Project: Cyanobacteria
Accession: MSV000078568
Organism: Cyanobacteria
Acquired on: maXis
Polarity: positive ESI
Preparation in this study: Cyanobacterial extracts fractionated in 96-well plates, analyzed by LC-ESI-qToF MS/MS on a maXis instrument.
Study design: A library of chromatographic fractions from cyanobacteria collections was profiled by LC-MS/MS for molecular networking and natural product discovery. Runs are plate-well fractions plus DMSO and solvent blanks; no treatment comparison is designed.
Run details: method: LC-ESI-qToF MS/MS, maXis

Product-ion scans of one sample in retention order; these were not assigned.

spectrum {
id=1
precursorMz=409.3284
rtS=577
m/e,Int. (%)
409.329,100
369.371,14
163.108,12
149.140,11
241.092,10
159.971,9
173.137,9
323.243,9
158.965,9
407.309,9
}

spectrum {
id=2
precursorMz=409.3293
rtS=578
m/e,Int. (%)
409.330,100
407.306,13
140.986,7
253.127,6
378.318,6
406.435,6
63.890,6
386.131,6
101.013,6
178.125,6
}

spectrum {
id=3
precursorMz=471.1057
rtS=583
m/e,Int. (%)
471.106,100
172.116,20
468.540,10
116.052,6
286.037,3
128.142,3
268.023,3
270.982,2
397.162,2
137.127,2
}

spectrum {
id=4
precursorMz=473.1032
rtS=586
m/e,Int. (%)
471.103,100
473.102,40
172.116,39
128.147,18
116.052,17
471.332,13
173.122,11
328.168,11
165.130,11
197.991,10
}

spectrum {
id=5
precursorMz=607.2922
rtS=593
m/e,Int. (%)
607.290,100
547.269,32
548.274,15
461.230,14
460.227,12
263.128,7
575.259,6
549.281,4
459.218,4
473.228,4
}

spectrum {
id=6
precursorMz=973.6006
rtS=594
m/e,Int. (%)
629.275,100
630.272,71
430.916,25
679.247,14
631.277,13
467.535,13
368.205,11
634.868,10
630.343,9
903.744,9
}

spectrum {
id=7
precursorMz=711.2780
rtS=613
m/e,Int. (%)
643.285,100
644.290,40
666.245,16
226.949,15
645.293,12
665.264,12
337.196,9
583.462,9
184.890,8
614.893,8
}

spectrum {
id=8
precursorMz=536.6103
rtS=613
m/e,Int. (%)
495.301,100
496.300,50
536.611,21
497.306,16
368.308,11
519.453,10
534.608,10
387.200,10
158.965,10
496.359,10
}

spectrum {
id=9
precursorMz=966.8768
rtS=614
m/e,Int. (%)
494.565,100
495.571,47
495.297,30
496.572,17
226.953,11
496.300,10
644.296,8
966.876,7
362.916,6
690.764,5
}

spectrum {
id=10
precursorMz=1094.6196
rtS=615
m/e,Int. (%)
621.305,100
622.306,46
623.312,16
644.295,8
226.951,8
561.282,7
167.113,5
624.315,5
1024.804,4
159.963,4
}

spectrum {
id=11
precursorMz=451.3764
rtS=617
m/e,Int. (%)
451.374,100
180.981,5
158.958,4
331.352,4
385.248,4
203.913,4
278.173,4
132.082,4
413.266,3
}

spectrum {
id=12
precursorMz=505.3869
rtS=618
m/e,Int. (%)
505.388,100
256.300,32
184.890,27
320.865,24
503.440,20
388.849,20
123.084,18
284.294,17
415.384,17
503.814,17
}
